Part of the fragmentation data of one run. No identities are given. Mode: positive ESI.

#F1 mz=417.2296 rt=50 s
325.2243: 6
286.1775: 11
240.1328: 10
239.1512: 8
197.1276: 8
181.0971: 8
169.1330: 17
147.0436: 10
137.0787: 9
136.0756: 100
129.1003: 18
129.0658: 7
119.0482: 12
91.0556: 7

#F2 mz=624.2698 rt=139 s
622.0281: 100
558.0160: 4
540.0054: 10
477.9877: 4
437.2036: 3
275.1419: 5
274.1389: 43
187.0704: 3
185.0917: 11
177.0863: 7
159.0755: 3
157.0967: 5
137.0783: 2
136.0751: 25

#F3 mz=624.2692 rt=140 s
622.0284: 100
558.0159: 4
540.0049: 9
477.9883: 4
437.2023: 6
275.1419: 10
274.1392: 81
256.1284: 4
187.0704: 6
185.0916: 20
177.0863: 13
159.0759: 6
157.0967: 10
136.0751: 50

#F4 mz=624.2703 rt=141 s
622.0280: 75
540.0049: 8
437.2022: 7
275.1422: 12
274.1389: 100
256.1288: 5
187.0707: 8
185.0914: 27
177.0862: 18
159.0758: 9
157.0966: 14
137.0778: 5
136.0749: 70
70.0657: 5

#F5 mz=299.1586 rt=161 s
287.1480: 17
245.1266: 4
228.0996: 4
185.1016: 4
166.0843: 4
157.1067: 6
140.0800: 4
121.0824: 9
120.0794: 100
115.0853: 3
112.0859: 7
103.0533: 17
84.0438: 4
70.0651: 5

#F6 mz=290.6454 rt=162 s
287.1545: 3
166.0845: 8
157.1039: 6
140.0775: 3
121.0815: 6
120.0793: 100
112.0843: 7
104.0550: 4
103.0531: 24
70.0649: 11

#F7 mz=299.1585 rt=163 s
287.1476: 15
245.1263: 3
228.0997: 3
185.1014: 4
166.0845: 4
157.1066: 6
140.0801: 4
121.0826: 9
120.0794: 100
115.0852: 3
112.0856: 7
103.0532: 18
84.0437: 4
70.0653: 6

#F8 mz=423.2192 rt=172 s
292.1253: 4
275.0989: 3
258.0724: 4
243.1317: 9
242.1468: 17
202.0833: 5
197.1261: 8
181.0945: 22
147.0417: 7
137.0767: 10
136.0736: 100
132.0998: 6
119.0473: 6
91.0531: 3

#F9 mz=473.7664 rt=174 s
399.2554: 8
292.1264: 6
268.1632: 7
240.1312: 11
239.1469: 10
197.1261: 12
181.0946: 19
169.1313: 19
147.0417: 8
137.0768: 11
136.0736: 100
132.0998: 10
129.1003: 21
119.0471: 9

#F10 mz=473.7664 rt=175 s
292.1260: 8
240.1325: 14
239.1464: 9
203.1366: 6
197.1263: 10
181.0946: 15
169.1310: 19
147.0413: 8
137.0761: 11
136.0733: 100
132.0993: 8
129.1009: 27
119.0469: 6
84.0437: 6

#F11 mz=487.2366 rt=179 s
407.1874: 11
404.2234: 6
390.1599: 11
293.1103: 6
292.1249: 12
240.1309: 8
226.1156: 10
182.0784: 7
181.0946: 13
147.0421: 10
137.0768: 10
136.0733: 100
129.1001: 12
119.0472: 9

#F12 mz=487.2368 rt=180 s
407.1865: 10
390.1613: 11
293.1106: 6
292.1246: 13
240.1316: 8
239.1463: 6
226.1154: 11
182.0789: 6
181.0946: 15
147.0418: 10
137.0765: 10
136.0733: 100
129.0997: 15
119.0473: 10

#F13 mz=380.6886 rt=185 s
321.2001: 8
305.1785: 6
304.1734: 22
288.1501: 9
287.1464: 68
245.1252: 9
185.0982: 8
165.0537: 13
157.1058: 8
136.0728: 37
123.0412: 8
121.0821: 9
120.0793: 100
119.0459: 6

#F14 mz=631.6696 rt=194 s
495.2203: 14
448.7466: 16
425.1860: 14
424.1831: 34
339.1983: 12
262.1222: 14
261.1215: 83
234.1287: 14
233.1259: 100
211.1418: 30
200.1364: 17
183.1480: 35
136.0745: 54
129.1011: 60

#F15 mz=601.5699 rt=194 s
407.2248: 13
310.1730: 9
266.1576: 5
231.1214: 7
226.1528: 31
217.1328: 7
216.1315: 16
182.0797: 6
157.0939: 7
136.0737: 11
130.1046: 9
129.1003: 100
110.0704: 7
84.0801: 6

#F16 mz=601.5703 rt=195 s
407.2264: 11
315.1981: 6
310.1721: 10
266.1584: 8
231.1207: 8
226.1532: 35
217.1342: 6
216.1325: 19
157.0945: 8
136.0747: 5
130.1047: 6
129.1012: 100
110.0702: 9
84.0802: 10

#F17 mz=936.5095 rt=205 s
936.5091: 100
843.4873: 12
782.9643: 12
782.4625: 22
781.9629: 29
732.9285: 17
732.4268: 22
730.4042: 11
524.3151: 12
425.2475: 11
354.2103: 21
226.1165: 15
201.1225: 10
173.1263: 15

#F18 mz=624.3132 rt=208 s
622.0249: 100
558.0127: 3
541.0054: 2
540.0030: 11
477.9867: 4
475.9893: 2
455.9831: 2
415.9706: 1
413.9737: 1
393.9687: 2
245.0752: 2
219.1326: 1
217.0802: 1
132.1010: 1

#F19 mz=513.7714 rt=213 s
423.2330: 18
366.2125: 15
365.2164: 16
337.2223: 30
252.1322: 11
245.1268: 11
235.1422: 22
217.1315: 41
183.1480: 14
156.0759: 56
155.0805: 28
136.0743: 100
120.0796: 11
110.0703: 12

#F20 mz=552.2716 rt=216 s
351.2005: 13
327.1323: 27
300.1404: 11
299.1371: 50
293.1125: 13
292.1274: 12
268.1641: 15
247.1063: 9
211.1426: 14
183.1477: 26
182.0799: 18
165.0530: 11
137.0777: 11
136.0743: 100

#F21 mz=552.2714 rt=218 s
351.2004: 12
327.1339: 23
300.1405: 9
299.1378: 49
293.1117: 12
292.1284: 9
268.1628: 16
247.1070: 9
211.1424: 12
183.1484: 25
182.0810: 21
165.0534: 10
137.0772: 7
136.0746: 100

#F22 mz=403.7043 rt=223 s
318.1799: 5
300.1639: 6
247.1422: 25
245.1111: 35
220.1493: 6
219.1470: 54
217.1322: 20
169.0961: 11
141.1013: 16
129.1009: 11
121.0801: 7
120.0795: 100
103.0523: 6
70.0648: 12

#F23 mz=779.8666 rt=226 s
497.2655: 14
421.2030: 9
369.2090: 9
351.1695: 22
350.1669: 100
263.1355: 14
253.1151: 21
235.1409: 29
185.0897: 30
183.1469: 12
166.0834: 12
157.0951: 16
136.0737: 28
120.0788: 12

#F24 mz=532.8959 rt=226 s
458.1817: 5
457.6779: 11
436.1660: 5
435.6613: 9
421.6834: 5
399.6727: 11
235.1402: 22
183.1469: 9
137.0767: 9
136.0733: 100
129.1003: 15
120.0785: 12
119.0476: 5
70.0650: 9

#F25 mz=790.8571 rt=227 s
660.7957: 24
660.2949: 61
659.7924: 71
351.1704: 21
350.1669: 100
263.1357: 28
253.1151: 17
235.1411: 76
211.1407: 15
185.0895: 29
183.1464: 38
166.0840: 12
136.0735: 62
120.0789: 13

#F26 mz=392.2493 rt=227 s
261.1561: 3
246.1852: 1
245.1826: 7
234.1643: 4
233.1613: 25
199.1778: 1
132.0994: 2
121.0819: 9
120.0788: 100
103.0526: 3
86.0955: 14

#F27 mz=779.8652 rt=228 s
392.2496: 46
351.1673: 14
350.1659: 54
292.1240: 20
262.1587: 12
261.1556: 89
253.1147: 13
245.1820: 23
235.1407: 17
234.1642: 12
233.1616: 100
185.0894: 17
136.0730: 30
120.0784: 26

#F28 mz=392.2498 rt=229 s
261.1560: 2
245.1821: 5
234.1641: 3
233.1616: 17
132.0996: 2
121.0820: 9
120.0788: 100
103.0526: 3
87.0986: 1
86.0955: 16

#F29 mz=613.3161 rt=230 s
520.2832: 14
326.1680: 17
247.1404: 37
245.1247: 15
227.0993: 38
220.1494: 14
219.1455: 85
217.1298: 38
201.1203: 21
173.1248: 16
169.0941: 21
141.1008: 15
129.0996: 20
120.0787: 100

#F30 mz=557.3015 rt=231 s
351.1975: 14
327.1411: 46
310.1144: 16
283.1363: 14
266.1101: 34
200.1377: 11
199.0836: 14
184.0688: 20
182.0581: 14
172.0928: 13
171.0891: 89
156.0753: 12
145.0812: 12
144.0783: 100

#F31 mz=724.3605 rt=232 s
570.2847: 21
543.2458: 19
542.7438: 27
475.2134: 22
346.1721: 17
327.1677: 19
326.1667: 66
233.1465: 100
215.1359: 24
197.1250: 48
187.1414: 17
169.1308: 57
132.0997: 18
86.0956: 18

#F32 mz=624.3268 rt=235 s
622.0203: 100
558.0088: 4
540.9996: 1
539.9982: 11
477.9815: 4
475.9863: 2
455.9806: 2
415.9641: 1
413.9693: 2
393.9645: 2
331.9470: 1
217.0787: 2
116.0690: 2
110.0697: 1

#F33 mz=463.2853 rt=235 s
332.1913: 2
261.1561: 4
246.1851: 3
245.1820: 21
233.1613: 10
220.1125: 5
219.1094: 37
199.1771: 2
192.1181: 12
191.1148: 86
132.0996: 3
121.0818: 10
120.0787: 100
86.0954: 20

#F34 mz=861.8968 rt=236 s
660.3265: 7
497.2657: 9
426.1960: 15
421.2021: 9
351.1692: 20
350.1662: 100
328.1323: 10
327.1295: 55
300.1377: 8
299.1347: 40
253.1145: 17
185.0891: 23
157.0947: 11
136.0737: 19

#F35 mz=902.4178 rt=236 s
902.4176: 11
545.2315: 9
521.2534: 18
517.2376: 6
383.1740: 11
382.1707: 46
359.1952: 20
358.1923: 100
283.1393: 7
235.1041: 35
227.0988: 19
207.1094: 9
199.1047: 7
120.0786: 13

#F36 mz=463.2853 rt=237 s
332.1916: 2
261.1557: 3
246.1855: 3
245.1819: 15
233.1613: 9
220.1118: 4
219.1092: 29
192.1179: 10
191.1148: 77
132.0991: 3
121.0821: 9
120.0787: 100
87.0984: 2
86.0953: 21

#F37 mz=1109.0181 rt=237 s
1109.0173: 100
952.4490: 12
951.9485: 25
951.4477: 42
950.9457: 50
845.9014: 10
845.3984: 14
527.2382: 11
422.2341: 12
416.2312: 22
415.2282: 90
212.0996: 37
211.1406: 23
183.1461: 15

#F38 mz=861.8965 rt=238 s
497.2654: 8
426.1958: 14
421.2020: 9
351.1693: 19
350.1660: 100
328.1323: 11
327.1289: 54
300.1375: 8
299.1347: 42
268.1609: 6
253.1146: 17
185.0889: 25
157.0943: 13
136.0732: 21

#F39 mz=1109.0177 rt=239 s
1109.0157: 60
951.9473: 19
951.4454: 31
950.9445: 36
845.4005: 10
527.2394: 12
422.2332: 15
416.2314: 26
415.2281: 100
318.1778: 10
316.1455: 12
212.0992: 49
211.1406: 29
183.1461: 18

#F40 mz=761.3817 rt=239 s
747.8575: 41
682.8394: 40
682.3407: 38
673.3318: 47
640.3583: 44
485.2333: 53
410.1968: 52
397.1605: 38
392.1867: 100
380.1665: 51
323.1660: 53
295.1352: 34
269.1034: 36
120.0783: 45

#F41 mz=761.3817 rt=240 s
748.3566: 39
682.3361: 42
673.3330: 43
640.3569: 46
485.2332: 48
410.1964: 51
397.1588: 42
392.1869: 100
380.1655: 53
323.1659: 57
295.1338: 42
269.1031: 50
244.1248: 44
120.0785: 49

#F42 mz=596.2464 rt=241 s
572.2485: 11
555.2403: 17
554.2372: 55
480.2689: 7
464.2617: 8
463.2625: 32
462.2608: 100
338.2492: 16
337.2466: 52
319.2362: 15
227.1398: 12
208.0599: 12
129.0985: 6
126.0199: 11

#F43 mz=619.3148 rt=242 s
557.9973: 20
539.9893: 60
477.9739: 23
460.7348: 16
351.1914: 28
326.1604: 35
247.1356: 57
245.1204: 24
227.0946: 43
219.1417: 100
217.1256: 35
204.1272: 18
169.0911: 15
120.0767: 89

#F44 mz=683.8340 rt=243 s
561.2690: 18
525.2493: 21
480.2316: 18
372.2018: 34
326.1606: 39
318.1723: 21
247.1348: 84
245.1197: 31
227.0945: 54
219.1413: 100
217.1258: 39
199.1000: 28
129.0973: 31
120.0768: 89

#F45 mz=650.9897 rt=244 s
326.1559: 20
247.1325: 42
245.1173: 18
227.0922: 36
220.1421: 14
219.1391: 84
217.1233: 34
199.0988: 16
169.0889: 20
141.0949: 15
129.0957: 13
121.0783: 8
120.0750: 100
70.0626: 8

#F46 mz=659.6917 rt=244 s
596.3286: 22
595.8273: 28
539.7905: 23
539.2880: 26
496.2658: 31
440.2276: 22
439.7271: 50
298.1047: 22
231.1597: 25
200.1300: 30
159.0840: 100
130.0588: 34
129.0960: 88
101.0666: 22

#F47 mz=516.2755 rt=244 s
480.2557: 23
463.2496: 12
462.2484: 41
355.2470: 38
338.2404: 12
337.2383: 49
319.2288: 25
213.1539: 12
208.0553: 16
175.1409: 12
175.1049: 13
161.1230: 15
159.1088: 32
126.0164: 100

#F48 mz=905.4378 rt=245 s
905.4350: 24
659.3095: 16
589.2797: 17
588.2771: 56
562.2759: 11
491.2325: 11
415.2176: 9
345.1693: 17
344.1669: 100
318.1684: 9
247.1317: 11
245.1167: 13
227.0924: 17
217.1229: 11

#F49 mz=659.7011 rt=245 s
539.2974: 27
496.7727: 20
496.2712: 18
440.2330: 26
439.7329: 48
315.1342: 19
298.1081: 19
231.1627: 17
200.1330: 28
159.0866: 99
130.0610: 29
129.0974: 100
101.0670: 30
86.0937: 22

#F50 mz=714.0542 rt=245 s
678.3670: 15
677.8671: 37
677.3654: 44
621.3254: 34
620.8242: 51
315.1349: 28
298.1092: 23
231.1633: 25
200.1331: 31
159.0864: 100
136.0714: 15
130.0607: 28
129.0977: 88
101.0682: 15

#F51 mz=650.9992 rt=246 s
337.2136: 12
326.1626: 18
247.1353: 41
245.1198: 14
230.1066: 27
227.0959: 36
219.1413: 77
217.1247: 29
201.1181: 13
199.1002: 15
169.0921: 17
141.0993: 12
129.0981: 21
120.0767: 100

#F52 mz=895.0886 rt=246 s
883.4120: 20
882.9068: 18
685.8047: 18
641.3496: 36
640.3463: 100
526.2545: 25
491.2455: 32
410.1906: 42
395.2153: 21
392.1806: 69
323.1615: 44
295.1306: 18
159.1070: 17
120.0765: 18

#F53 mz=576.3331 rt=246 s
447.2577: 32
405.2143: 56
404.7148: 100
391.2198: 47
390.7180: 64
342.1948: 40
331.1823: 24
231.1619: 45
183.1437: 46
155.0791: 29
136.0720: 43
129.0976: 39
120.0769: 38
86.0937: 34

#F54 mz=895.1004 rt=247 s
768.4261: 31
685.8112: 22
669.3593: 26
641.3578: 40
640.3546: 100
526.2595: 24
491.2525: 30
410.1960: 41
395.2211: 28
392.1862: 77
355.2273: 39
323.1652: 51
315.1391: 23
120.0784: 22

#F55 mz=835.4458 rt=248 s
835.4462: 51
730.3656: 13
625.3691: 22
624.8654: 27
421.1643: 61
293.1261: 13
292.1230: 100
275.0974: 27
258.1027: 17
229.1496: 78
197.1246: 21
181.0933: 42
169.1302: 31
136.0727: 85

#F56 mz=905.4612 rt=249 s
905.4608: 38
740.3839: 13
737.3629: 8
736.3616: 31
735.3582: 67
570.2817: 15
492.2441: 27
491.2412: 100
471.2158: 15
326.1649: 39
268.1600: 14
245.1237: 15
227.0981: 34
217.1290: 15

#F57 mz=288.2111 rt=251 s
288.2097: 21
229.1394: 15
149.0085: 2
144.0991: 14
129.0755: 2
127.1094: 7
86.0290: 7
85.0265: 100

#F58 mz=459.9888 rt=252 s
365.1869: 14
336.1002: 15
322.0862: 21
313.1474: 8
304.0730: 11
226.1150: 10
157.0600: 12
136.0743: 18
129.0978: 33
121.0808: 10
120.0777: 100
110.0689: 13
103.0513: 16
84.0789: 15

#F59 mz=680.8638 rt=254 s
672.3086: 4
559.2242: 5
461.2799: 4
365.1866: 4
316.1438: 4
251.1446: 6
230.1533: 14
229.1497: 100
217.0767: 17
189.0827: 11
183.1458: 5
171.0721: 4
110.0685: 9
70.0640: 5

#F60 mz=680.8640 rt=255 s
672.3098: 6
559.2216: 5
494.2254: 5
343.1524: 4
316.1464: 5
251.1452: 7
230.1531: 16
229.1497: 100
217.0775: 22
189.0824: 10
183.1450: 6
171.0725: 4
110.0688: 11
70.0646: 7

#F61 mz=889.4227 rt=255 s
874.9091: 31
874.4043: 33
677.7997: 30
677.3026: 34
641.3599: 30
640.3533: 88
572.2357: 33
526.2573: 34
491.2488: 36
410.1969: 58
395.2174: 36
392.1865: 100
323.1648: 65
295.1341: 32

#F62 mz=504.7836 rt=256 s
503.2655: 11
502.2573: 16
474.2628: 10
340.1991: 12
339.1955: 52
264.1290: 13
249.1540: 25
211.1387: 30
183.1451: 51
137.0768: 10
136.0725: 100
110.0679: 10
101.0684: 12
86.0945: 15

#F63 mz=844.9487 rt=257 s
809.3640: 38
615.8193: 33
615.3179: 53
558.3198: 31
557.3177: 85
452.2779: 30
347.1858: 44
324.2204: 31
242.1455: 51
234.1037: 100
217.0775: 97
216.0930: 76
211.1392: 58
183.1449: 50

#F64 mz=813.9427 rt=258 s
782.4506: 26
781.9514: 38
732.9208: 22
732.4147: 28
730.3941: 25
524.3084: 21
425.2425: 19
354.2044: 32
245.1811: 42
226.1137: 30
201.1197: 28
173.1247: 37
120.0778: 100
86.0943: 24

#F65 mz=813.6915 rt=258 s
782.4524: 26
781.9510: 29
732.9175: 18
732.4148: 23
730.3937: 18
524.3081: 18
354.2060: 30
245.1802: 40
226.1136: 26
201.1183: 24
173.1245: 40
129.0994: 15
120.0782: 100
86.0946: 27

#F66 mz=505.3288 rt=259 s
279.1637: 8
262.1588: 7
261.1534: 41
246.1807: 3
245.1813: 23
234.1631: 13
233.1594: 74
227.1711: 9
213.0882: 4
199.1768: 16
136.0708: 8
121.0817: 10
120.0779: 100
86.0948: 30

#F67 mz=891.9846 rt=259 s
891.9849: 94
730.3625: 20
681.9066: 27
681.4054: 34
422.1659: 15
421.1636: 72
342.2325: 43
292.1230: 100
275.0965: 17
211.1399: 16
197.1242: 19
181.0935: 37
169.1297: 19
136.0728: 54

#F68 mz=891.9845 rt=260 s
891.9847: 76
730.3614: 18
681.9053: 23
681.4045: 30
421.1636: 70
342.2321: 39
293.1260: 17
292.1227: 100
275.0963: 17
197.1244: 22
183.1454: 16
181.0927: 41
169.1294: 22
136.0723: 66

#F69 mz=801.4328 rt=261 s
672.3580: 17
671.8559: 17
615.8163: 24
615.3185: 33
566.7943: 15
471.2899: 22
470.2883: 78
324.2215: 22
260.1553: 95
217.0764: 22
211.1400: 46
183.1452: 30
147.0732: 100
130.0466: 40

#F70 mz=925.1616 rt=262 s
925.1601: 58
881.7992: 25
881.4659: 33
848.7777: 32
848.4412: 32
848.1076: 21
374.1993: 21
315.1377: 52
298.1116: 21
261.1171: 27
231.1658: 33
211.1389: 33
159.0880: 100
130.0617: 27

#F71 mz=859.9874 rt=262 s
859.9863: 97
850.9790: 48
850.4799: 44
731.4379: 53
730.9370: 54
615.8563: 41
441.2971: 49
437.1955: 40
338.1287: 34
258.1023: 100
231.1638: 55
230.1082: 77
197.1251: 65
169.1290: 65

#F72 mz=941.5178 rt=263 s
941.5175: 100
882.9785: 15
882.4772: 16
826.4382: 17
825.9364: 20
731.4389: 16
730.9376: 20
730.3619: 19
441.2981: 23
421.1629: 54
292.1226: 69
231.1647: 14
181.0929: 26
136.0723: 41

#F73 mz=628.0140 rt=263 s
421.1627: 34
293.1249: 14
292.1226: 73
275.0964: 18
264.1287: 10
258.1020: 14
231.1650: 33
197.1238: 19
183.1451: 14
181.0927: 53
169.1292: 28
137.0753: 9
136.0721: 100
86.0945: 26

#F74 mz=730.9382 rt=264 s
730.9366: 37
672.9016: 15
672.3970: 15
616.3594: 24
615.8583: 30
559.8184: 17
559.3178: 27
511.2932: 15
510.7929: 23
310.2054: 17
231.1642: 23
211.1385: 15
197.1236: 71
169.1293: 100

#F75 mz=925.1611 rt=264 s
925.1624: 48
881.7958: 23
881.4629: 27
848.7728: 27
848.4404: 34
374.2008: 22
315.1379: 47
298.1105: 23
261.1185: 27
233.1235: 22
231.1645: 37
211.1393: 35
159.0878: 100
130.0620: 27

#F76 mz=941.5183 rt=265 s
941.5189: 100
882.9802: 15
882.4785: 16
826.4387: 17
825.9377: 20
731.4392: 16
730.9384: 22
730.3632: 20
441.2982: 25
421.1635: 60
292.1230: 72
231.1655: 15
181.0931: 26
136.0724: 42

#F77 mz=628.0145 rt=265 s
421.1636: 36
293.1269: 15
292.1232: 72
275.0963: 17
258.1026: 12
231.1654: 31
211.1393: 14
197.1242: 18
183.1449: 21
181.0931: 56
169.1299: 25
137.0762: 10
136.0722: 100
86.0947: 29

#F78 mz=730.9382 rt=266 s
730.9382: 34
672.9003: 13
672.4009: 15
616.3603: 21
615.8578: 27
559.8192: 14
559.3187: 20
511.2937: 14
510.7952: 19
231.1649: 20
211.1389: 15
197.1233: 69
183.1460: 13
169.1302: 100

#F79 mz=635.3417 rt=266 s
421.1626: 8
292.1236: 22
275.0974: 8
217.0770: 7
197.1260: 11
187.1403: 16
183.1466: 8
181.0926: 49
169.1290: 14
147.0401: 11
137.0775: 8
136.0723: 100
86.0942: 14
70.0637: 7

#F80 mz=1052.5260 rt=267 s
1052.5260: 77
887.4492: 17
807.3960: 12
806.3928: 27
736.3600: 41
735.3568: 93
570.2808: 19
562.2911: 17
492.2435: 26
491.2405: 100
471.2144: 16
326.1646: 31
245.1234: 12
227.0979: 22

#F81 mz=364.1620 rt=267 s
349.1407: 7
341.1428: 3
340.1361: 4
326.1384: 43
317.1321: 5
285.1217: 7
284.1252: 4
262.1170: 5
228.0959: 4
222.0964: 5
171.0746: 4
121.0816: 8
120.0778: 100
103.0518: 15

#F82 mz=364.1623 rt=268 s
349.1386: 5
340.1363: 4
326.1380: 36
317.1305: 4
301.0804: 4
285.1230: 5
275.1224: 4
262.1170: 5
228.0968: 5
222.0981: 7
221.0885: 4
121.0802: 10
120.0781: 100
103.0519: 17

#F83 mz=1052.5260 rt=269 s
1052.5261: 54
887.4495: 13
806.3925: 24
736.3600: 35
735.3567: 84
570.2812: 17
562.2916: 15
492.2435: 26
491.2405: 100
471.2149: 16
326.1646: 34
245.1232: 14
227.0974: 28
217.1286: 13

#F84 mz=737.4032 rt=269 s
672.3074: 12
615.8181: 17
615.3174: 20
566.7917: 12
461.7253: 13
343.2347: 22
342.2319: 100
316.1436: 13
245.1807: 20
217.0774: 38
211.1395: 53
189.0828: 16
183.1450: 60
110.0689: 11

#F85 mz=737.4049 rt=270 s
672.3068: 13
615.8194: 14
615.3183: 19
461.7262: 12
343.2350: 22
342.2320: 100
316.1438: 13
245.1811: 20
217.0773: 41
211.1396: 60
189.0826: 16
183.1452: 72
110.0690: 15
70.0643: 13

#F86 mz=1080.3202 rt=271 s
829.9412: 69
829.4398: 70
773.4016: 64
772.8982: 67
699.8684: 79
699.3676: 100
643.8522: 39
635.3391: 40
315.1397: 43
292.1227: 49
261.1177: 42
231.1649: 60
159.0875: 63
136.0722: 41

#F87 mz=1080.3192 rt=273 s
829.9403: 66
829.4415: 80
773.4026: 62
772.8989: 65
699.8679: 70
699.3668: 100
635.3376: 42
315.1376: 53
292.1231: 55
261.1173: 44
233.1236: 47
231.1650: 45
159.0879: 59
136.0724: 52

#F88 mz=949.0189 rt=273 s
949.0208: 83
731.4395: 32
730.9379: 39
632.2802: 25
441.2974: 44
436.1628: 68
435.1805: 25
307.1229: 100
292.1229: 53
279.1281: 82
231.1654: 39
197.1243: 35
169.1299: 35
136.0723: 40

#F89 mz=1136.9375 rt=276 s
1032.5909: 9
888.4536: 5
887.9514: 5
700.3884: 7
638.3383: 7
603.3293: 7
602.3254: 33
601.3229: 100
504.2720: 6
455.2566: 14
342.1750: 10
260.1553: 8
245.1227: 5
147.0728: 9

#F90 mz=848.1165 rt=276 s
638.3378: 43
601.3235: 97
583.3114: 100
475.2101: 60
455.2572: 54
453.2354: 82
342.1735: 75
340.1550: 60
326.1657: 50
296.1909: 50
245.1240: 45
227.0995: 93
197.1236: 42
147.0733: 61

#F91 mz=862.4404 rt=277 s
836.4320: 36
835.9273: 29
816.4239: 25
813.9204: 25
601.3183: 38
453.2357: 40
340.1556: 94
263.1332: 45
245.1239: 51
235.1394: 90
226.1138: 51
217.1288: 95
136.0728: 100
120.0785: 23

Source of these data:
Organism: Mus musculus
Acquired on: impact
Study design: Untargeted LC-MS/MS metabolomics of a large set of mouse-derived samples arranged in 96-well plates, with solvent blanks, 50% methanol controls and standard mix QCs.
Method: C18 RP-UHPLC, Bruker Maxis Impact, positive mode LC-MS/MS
